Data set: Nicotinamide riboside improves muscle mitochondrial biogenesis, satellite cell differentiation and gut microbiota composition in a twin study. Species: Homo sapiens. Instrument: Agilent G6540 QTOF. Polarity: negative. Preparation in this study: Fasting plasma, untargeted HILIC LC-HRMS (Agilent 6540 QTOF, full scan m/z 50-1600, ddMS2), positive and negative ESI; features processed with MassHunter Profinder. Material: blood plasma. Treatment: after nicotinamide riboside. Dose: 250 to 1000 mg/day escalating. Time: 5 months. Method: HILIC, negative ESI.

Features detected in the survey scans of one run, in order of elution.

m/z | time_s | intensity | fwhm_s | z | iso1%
587.004 | 7 | 1.1e3 | 6 | - | -
292.989 | 7 | 9.4e2 | 3 | - | -
719.003 | 7 | 1.0e3 | 21 | - | -
650.990 | 7 | 8.7e2 | 7 | - | -
759.007 | 7 | 8.7e2 | 4 | - | -
412.992 | 7 | 8.6e2 | 7 | - | -
507.000 | 8 | 1.0e3 | 6 | - | -
827.011 | 8 | 9.8e2 | 16 | - | -
450.992 | 9 | 1.1e3 | 7 | - | -
290.987 | 9 | 9.4e2 | 8 | - | -
352.990 | 9 | 9.1e2 | 3 | - | -
838.999 | 9 | 8.2e2 | 9 | - | -
701.005 | 9 | 1.2e3 | 20 | - | -
486.995 | 9 | 1.1e3 | 6 | - | -
778.998 | 9 | 1.0e3 | 12 | - | -
802.999 | 9 | 8.9e2 | 15 | - | -
365.001 | 10 | 1.1e3 | 6 | - | -
366.994 | 10 | 9.5e2 | 3 | - | -
728.993 | 10 | 8.9e2 | 10 | - | -
394.989 | 10 | 1.3e3 | 6 | - | -
406.999 | 10 | 1.2e3 | 6 | - | -
404.993 | 10 | 1.1e3 | 9 | - | -
444.998 | 10 | 1.0e3 | 11 | - | -
863.002 | 10 | 9.9e2 | 6 | - | -
552.999 | 11 | 1.0e3 | 15 | - | -
741.009 | 11 | 1.0e3 | 12 | - | -
410.990 | 11 | 9.8e2 | 3 | - | -
280.993 | 11 | 8.8e2 | 5 | - | -
304.993 | 11 | 8.8e2 | 3 | - | -
865.000 | 12 | 8.4e2 | 4 | - | -
446.991 | 12 | 8.4e2 | 3 | - | -
837.006 | 12 | 1.0e3 | 17 | - | -
456.999 | 13 | 1.1e3 | 6 | - | -
876.995 | 13 | 8.0e2 | 6 | - | -
360.994 | 13 | 1.3e3 | 10 | - | -
316.988 | 13 | 1.3e3 | 8 | - | -
577.004 | 13 | 9.8e2 | 4 | - | -
266.991 | 13 | 9.1e2 | 10 | - | -
168.990 | 13 | 8.7e2 | 17 | - | -
406.992 | 14 | 1.0e3 | 6 | - | -
